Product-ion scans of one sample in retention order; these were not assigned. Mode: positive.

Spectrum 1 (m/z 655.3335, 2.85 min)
147.0456(4)
265.0850(15)
266.0874(5)
464.2619(8)
493.2823(17)
494.2899(4)
626.3146(4)
627.3098(4)
655.3336(100)

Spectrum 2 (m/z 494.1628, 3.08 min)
360.1020(7)
492.1447(36)
494.1636(100)

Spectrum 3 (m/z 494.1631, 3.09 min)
214.0488(2)
360.1078(4)
492.1477(29)
494.1631(100)

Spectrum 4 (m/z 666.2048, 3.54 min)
97.0266(2)
127.0383(2)
162.0546(38)
163.0567(5)
190.0509(22)
191.0522(4)
207.0647(5)
208.0595(23)
209.0637(3)
270.0775(3)
316.0781(4)
334.0934(4)
335.0880(2)
352.1036(2)
540.0016(3)
622.0279(100)
623.0333(14)

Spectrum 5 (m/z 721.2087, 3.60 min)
109.0291(6)
127.0372(5)
162.0558(100)
163.0583(8)
190.0500(68)
191.0523(11)
192.0593(3)
208.0600(54)
232.0661(4)
262.0704(4)
270.0757(5)
280.0822(7)
298.0673(4)
316.0827(22)
317.0836(3)
334.0916(25)
335.0978(7)
352.1020(23)
442.1122(3)
478.1350(3)
559.1500(3)
704.1937(4)

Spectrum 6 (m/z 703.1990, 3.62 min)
109.0271(6)
127.0385(9)
146.0606(6)
162.0549(100)
163.0601(15)
174.0556(5)
190.0503(90)
191.0560(10)
208.0617(40)
209.0667(8)
262.0703(9)
270.0780(11)
280.0810(6)
298.0706(12)
316.0830(14)
317.0869(5)
334.0894(16)
335.0945(4)
352.1006(17)
353.1051(5)
473.2086(4)

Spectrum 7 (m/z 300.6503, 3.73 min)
91.0545(5)
119.0491(25)
120.0536(2)
147.0438(100)
148.0478(9)
154.0858(3)
180.1022(2)
198.1135(7)
204.1019(16)
216.1229(8)
275.1749(3)

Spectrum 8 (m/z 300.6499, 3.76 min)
91.0548(5)
119.0490(27)
147.0438(100)
148.0472(10)
150.0912(5)
180.1019(4)
198.1126(5)
204.1019(14)
216.1231(8)
275.1755(3)

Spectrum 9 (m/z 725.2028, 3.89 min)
109.0310(5)
127.0382(8)
146.0572(7)
162.0542(100)
163.0594(8)
174.0575(4)
177.0543(4)
190.0495(74)
191.0518(9)
194.0463(20)
207.0662(4)
208.0609(79)
209.0629(9)
280.0754(5)
316.0812(12)
318.1010(6)
334.0885(25)
335.0914(4)
352.1039(22)

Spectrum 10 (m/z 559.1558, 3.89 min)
145.0281(9)
162.0553(100)
163.0580(17)
177.0562(19)
190.0513(28)
207.0667(11)
208.0605(20)
365.1053(19)

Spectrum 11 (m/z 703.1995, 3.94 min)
109.0279(8)
127.0370(4)
162.0550(100)
163.0616(7)
174.0557(4)
177.0559(6)
190.0480(63)
191.0526(7)
208.0608(42)
209.0647(5)
262.0742(5)
270.0759(6)
280.0799(5)
298.0717(7)
316.0818(19)
334.0906(23)
335.0947(4)
352.1024(17)
353.1080(5)
513.1526(6)
667.1703(4)
703.1977(7)

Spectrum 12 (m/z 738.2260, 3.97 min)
127.0385(4)
147.0412(5)
162.0555(32)
163.0570(3)
175.0399(15)
177.0502(4)
190.0296(5)
190.0515(21)
207.0653(100)
208.0652(26)
270.0702(4)
316.0851(5)
334.0915(4)
351.1131(7)
352.1009(7)
369.1202(8)
622.0296(4)
644.0216(5)

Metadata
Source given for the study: food metagenome
Acquired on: maXis
Extract: ethanol
Material: food and beverage
Method: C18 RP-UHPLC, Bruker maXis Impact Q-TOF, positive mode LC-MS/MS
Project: Global Foodomics dataset 3500
Keywords: food
Accession: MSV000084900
